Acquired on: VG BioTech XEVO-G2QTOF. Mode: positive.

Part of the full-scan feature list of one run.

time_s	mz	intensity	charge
752	429.240	6.3e2	-
752	338.341	3.5e2	-
752	170.096	3.6e2	-
752	207.162	3.0e2	-
752	391.289	2.6e2	-
752	368.301	4.3e2	1
753	249.208	3.9e2	-
753	196.066	4.3e2	-
753	359.239	3.0e2	-
753	289.143	3.7e2	-
753	130.158	3.2e2	-
753	115.087	2.7e2	-
753	415.282	3.0e2	-
753	251.188	2.7e2	-
753	217.106	5.1e2	-
753	170.098	3.9e2	-
753	187.126	3.4e2	-
754	231.096	3.4e2	-
754	368.300	4.1e2	-
754	192.988	3.3e2	-
754	173.079	2.7e2	-
754	375.213	5.8e2	-
754	206.021	3.9e2	-
755	280.250	2.9e2	-
755	233.080	4.6e2	-
755	171.150	4.6e2	-
755	192.987	3.9e2	-
755	238.025	2.9e2	-
755	105.954	5.0e2	-
755	145.986	3.5e2	-
755	174.129	5.1e2	-
755	130.158	4.6e2	-
756	465.333	4.1e2	-
756	249.206	3.5e2	-
756	485.304	2.9e2	-
756	196.065	2.8e2	-
756	206.016	2.6e2	-
756	338.343	2.6e2	-
756	217.105	5.7e2	-
756	233.078	2.7e2	-
757	171.153	4.4e2	-
757	215.126	4.8e2	-
757	287.161	5.5e2	-
757	102.092	2.6e2	-
757	105.953	3.7e2	-
757	103.959	3.6e2	-
757	204.021	3.6e2	-
757	413.262	3.2e2	-
757	391.282	2.6e2	-
757	173.076	3.0e2	-
758	443.335	2.7e2	-
758	101.072	4.3e2	-
758	279.091	4.1e2	-
758	399.304	3.2e2	-
758	231.099	2.9e2	-
758	289.147	2.8e2	-
758	232.016	5.0e2	-
758	274.878	3.3e2	-
758	338.340	3.2e2	-
759	331.210	3.3e2	-
759	139.913	4.1e2	-
759	173.081	3.3e2	-
759	272.194	3.0e2	-
759	245.113	4.9e2	-
759	368.304	3.1e2	-
759	262.180	3.7e2	-
759	547.363	3.0e2	-
759	101.070	6.0e2	-
760	279.095	6.4e2	-
760	139.916	4.0e2	-
760	231.103	3.0e2	-
760	359.241	2.7e2	1
760	170.096	3.6e2	-
760	234.020	2.7e2	-
760	503.337	2.6e2	-
760	101.072	4.2e2	-
761	429.241	5.7e2	-
761	223.878	3.0e2	-
761	368.298	3.1e2	-
761	290.851	2.9e2	-
761	215.133	3.0e2	-
761	245.116	6.2e2	-
761	415.288	3.3e2	-
761	279.093	5.7e2	-
762	190.913	5.7e2	-
762	375.212	5.1e2	-
762	273.164	4.8e2	-
762	231.104	3.5e2	-
762	289.149	2.7e2	-
762	245.118	5.4e2	-
762	251.184	2.6e2	-
762	233.080	4.8e2	-
762	174.128	4.2e2	-
763	289.142	4.5e2	-
763	273.167	6.3e2	-
763	280.247	4.4e2	-
763	276.874	2.6e2	-
763	258.900	4.7e2	-
763	369.303	2.7e2	-
764	289.145	3.8e2	-
764	217.101	3.6e2	-
764	170.098	3.5e2	-
764	290.847	4.6e2	-
764	171.149	3.1e2	-
764	136.021	2.9e2	-
764	280.251	5.2e2	-
764	273.173	3.4e2	-
764	358.837	2.8e2	-
764	190.914	5.8e2	-
764	231.103	3.0e2	-
765	750.533	2.6e2	-
765	408.371	3.7e2	-
765	101.072	3.3e2	-
765	271.189	5.5e2	-
765	422.302	3.4e2	-
765	430.245	2.6e2	-
765	139.915	4.0e2	-
765	171.151	3.9e2	-
765	391.279	2.9e2	-
765	231.101	4.0e2	-
765	124.925	3.0e2	-
765	171.148	2.9e2	-
765	338.345	2.7e2	-
765	289.159	2.7e2	-
765	249.207	5.9e2	-
765	375.214	4.4e2	-
765	287.169	3.1e2	-
765	701.408	2.8e2	-
766	290.845	3.9e2	-
766	217.109	2.8e2	-
766	338.341	3.1e2	-
766	245.115	3.8e2	-
766	273.165	3.2e2	-
766	207.158	2.6e2	-
766	158.098	3.2e2	-
766	229.142	2.8e2	-
766	289.137	2.7e2	-
767	151.036	6.3e2	-
767	226.014	5.4e2	-
767	125.972	4.6e2	-
767	251.187	3.3e2	-
767	132.531	6.1e2	-
767	147.952	6.0e2	-
767	101.965	4.2e2	-
767	159.009	3.5e2	-
767	182.023	3.3e2	-
767	158.094	2.6e2	-
767	344.926	2.6e2	-
767	233.080	3.5e2	-
767	172.988	3.4e2	-
767	127.967	2.8e2	-
767	217.104	3.2e2	-
767	381.079	3.1e2	-
767	303.903	3.7e2	-
767	334.912	3.5e2	-
767	490.818	2.7e2	-
767	188.036	2.6e2	-
767	116.070	5.5e2	-
767	315.931	5.3e2	-
767	332.921	4.7e2	-
767	288.894	3.6e2	-
767	340.921	2.8e2	-
767	117.961	2.6e2	-
767	201.978	5.9e2	-
767	274.903	4.1e2	-
767	244.024	3.8e2	-
767	263.892	3.7e2	-
767	113.518	3.3e2	-
767	186.018	3.0e2	-
768	147.077	6.2e2	-
768	115.964	5.5e2	-
768	273.897	4.4e2	-
768	125.986	4.1e2	-
768	221.995	4.1e2	-
768	288.951	3.4e2	-
768	285.895	2.9e2	-
768	317.927	2.9e2	-
768	230.007	2.8e2	-
768	494.825	2.7e2	-
768	462.827	2.7e2	-
768	159.004	4.0e2	-
768	158.987	3.3e2	-
768	271.897	6.2e2	-
768	260.889	4.7e2	-
768	272.898	4.1e2	-
768	313.909	3.6e2	-
768	153.995	3.2e2	-
768	258.865	3.1e2	-
768	278.899	3.0e2	-
768	167.014	2.7e2	-
768	102.033	4.2e2	-
768	275.894	4.0e2	-
768	148.059	3.4e2	-
768	278.894	2.8e2	-
768	155.969	2.6e2	-
768	301.890	5.3e2	-
768	179.995	3.8e2	-
768	297.896	3.7e2	-
768	341.902	3.3e2	-
768	149.968	4.4e2	-
768	313.903	4.2e2	-
768	108.961	3.2e2	-
768	180.965	2.8e2	-
768	169.983	5.2e2	-
768	125.965	4.4e2	-
768	340.912	2.7e2	-
768	200.998	5.5e2	-
768	227.982	4.2e2	-
768	302.894	5.8e2	-
768	149.954	4.2e2	-
768	172.976	3.6e2	-
768	299.914	3.3e2	-
769	100.012	2.6e2	-
769	259.894	3.6e2	-
769	241.884	3.4e2	-
769	301.899	5.7e2	-
769	227.986	3.1e2	-
769	200.973	2.7e2	-
769	170.473	4.3e2	-
769	167.999	4.0e2	-
769	282.909	3.8e2	-
769	168.483	4.3e2	-
769	176.975	3.1e2	-
769	158.003	5.7e2	-
769	301.895	5.0e2	-
769	115.966	4.0e2	-
770	225.989	2.9e2	-
770	128.970	2.6e2	-
770	227.983	3.1e2	-
770	304.885	5.2e2	-
770	146.972	2.8e2	-
770	241.887	3.1e2	-
770	165.985	2.7e2	-
770	201.000	5.7e2	-
770	146.976	4.9e2	-
770	130.010	3.8e2	-
770	271.889	3.3e2	-
770	152.995	2.8e2	-
770	112.956	2.7e2	-
770	299.915	4.3e2	-
770	183.969	3.5e2	-
770	201.981	3.2e2	-
770	172.957	4.1e2	-
771	181.991	2.8e2	-
771	328.890	3.7e2	-
771	271.896	5.0e2	-
771	145.932	4.4e2	-
771	176.973	3.8e2	-
771	145.985	3.8e2	-
771	144.988	3.0e2	-
771	130.006	3.0e2	-
771	301.896	5.3e2	-
771	109.522	2.7e2	-
771	170.470	4.9e2	-
771	146.977	3.8e2	-
771	130.012	2.8e2	-
771	114.974	2.6e2	-
772	299.912	4.7e2	-
772	178.995	2.7e2	-
772	111.985	6.2e2	-
772	168.484	3.8e2	-
772	183.965	3.7e2	-
772	108.962	3.3e2	-
772	467.812	2.8e2	-
772	138.992	4.9e2	-
772	241.884	3.6e2	-
772	117.935	3.2e2	-
772	153.011	3.0e2	-
772	142.965	4.0e2	-
772	224.989	3.2e2	-
772	149.986	2.9e2	-
772	302.900	3.3e2	-
772	184.966	2.9e2	-
772	153.957	2.7e2	-
772	114.971	2.7e2	-
772	294.865	4.0e2	-
772	145.930	3.4e2	-
772	187.958	4.2e2	-
772	141.983	3.8e2	-
772	227.983	3.2e2	-
772	178.992	3.0e2	-
773	153.980	4.3e2	-
773	299.913	3.9e2	-
773	258.865	3.1e2	-
773	158.001	4.5e2	-
773	131.930	6.2e2	-
773	148.972	2.6e2	-
773	304.886	3.4e2	-
773	270.892	2.8e2	-
773	146.972	3.2e2	-
773	139.983	2.7e2	-
774	175.952	5.4e2	-
774	146.977	3.9e2	-
774	197.983	3.8e2	-
774	320.873	3.6e2	-
774	241.885	3.1e2	-
774	529.814	3.1e2	-
774	176.956	3.5e2	-
774	112.956	3.4e2	-
774	170.474	3.1e2	-
774	172.954	6.4e2	-
774	146.973	4.5e2	-
774	176.969	4.1e2	-
774	512.822	4.9e2	-
774	176.960	4.1e2	-
774	131.968	3.0e2	-
774	200.982	3.6e2	-
774	155.992	4.3e2	-
774	200.978	5.3e2	-
774	157.999	3.1e2	-
774	512.813	3.5e2	-
774	114.963	2.9e2	-
774	115.963	2.7e2	-
774	187.959	4.0e2	-
774	125.964	3.1e2	-
775	195.993	4.7e2	-
775	113.015	3.4e2	-
775	171.148	3.1e2	-
775	111.968	4.0e2	-
775	299.916	4.1e2	-
775	127.458	3.3e2	-
775	201.972	3.8e2	-
775	155.995	2.7e2	-
775	138.995	4.0e2	-
775	186.978	3.9e2	-
775	158.007	2.8e2	-
775	112.957	3.2e2	-
775	117.937	2.9e2	-
775	299.912	5.2e2	-
775	241.885	3.2e2	-
775	113.019	3.2e2	-
775	304.900	3.1e2	-
775	145.985	2.8e2	-
776	148.472	4.8e2	-
776	152.995	3.6e2	-
776	148.974	2.8e2	-
776	146.976	3.7e2	-
776	408.787	3.0e2	-
776	165.982	2.7e2	-
776	149.955	4.4e2	-
776	259.893	2.8e2	-
776	195.998	6.2e2	-
776	246.863	4.1e2	-
776	206.434	3.1e2	-
777	158.003	3.7e2	-
777	149.992	3.4e2	-
777	153.011	2.6e2	-
777	139.988	5.0e2	-
777	168.484	3.0e2	-
777	170.469	3.0e2	-
777	246.868	2.8e2	-
777	167.997	3.0e2	-
777	145.932	3.7e2	-
777	114.967	3.6e2	-
777	125.963	3.3e2	-
778	117.935	4.6e2	-
778	186.981	3.8e2	-
778	176.972	4.1e2	-
778	276.895	3.5e2	-
778	114.971	2.7e2	-
778	146.972	3.7e2	-
778	223.995	3.3e2	-
778	223.988	4.5e2	-
778	138.481	2.6e2	-
778	149.958	3.2e2	-
778	145.929	3.6e2	-
778	128.969	2.7e2	-
779	241.884	2.7e2	-
779	275.889	3.9e2	-
779	149.954	3.2e2	-
779	113.017	3.0e2	-
779	158.005	3.2e2	1
779	131.970	2.6e2	-
779	299.913	3.1e2	-
779	138.993	3.0e2	-
779	112.520	2.7e2	-
779	183.989	6.1e2	-
779	200.995	5.0e2	-
779	276.900	2.8e2	-
779	184.962	2.7e2	-
779	137.962	2.7e2	-
780	195.996	4.4e2	-
780	138.480	3.5e2	-
780	125.963	2.8e2	-
780	112.956	3.8e2	-
780	148.471	3.7e2	-
780	156.971	3.4e2	-
780	184.960	2.8e2	-
780	131.967	2.8e2	-
780	299.912	2.7e2	-
780	143.959	4.4e2	-
781	187.960	2.7e2	-
781	149.990	3.6e2	-
781	137.964	3.2e2	-
781	137.988	5.4e2	-
781	304.888	3.3e2	-
781	241.885	2.7e2	-
781	158.002	4.4e2	-
781	155.992	2.7e2	-
781	236.942	2.6e2	-
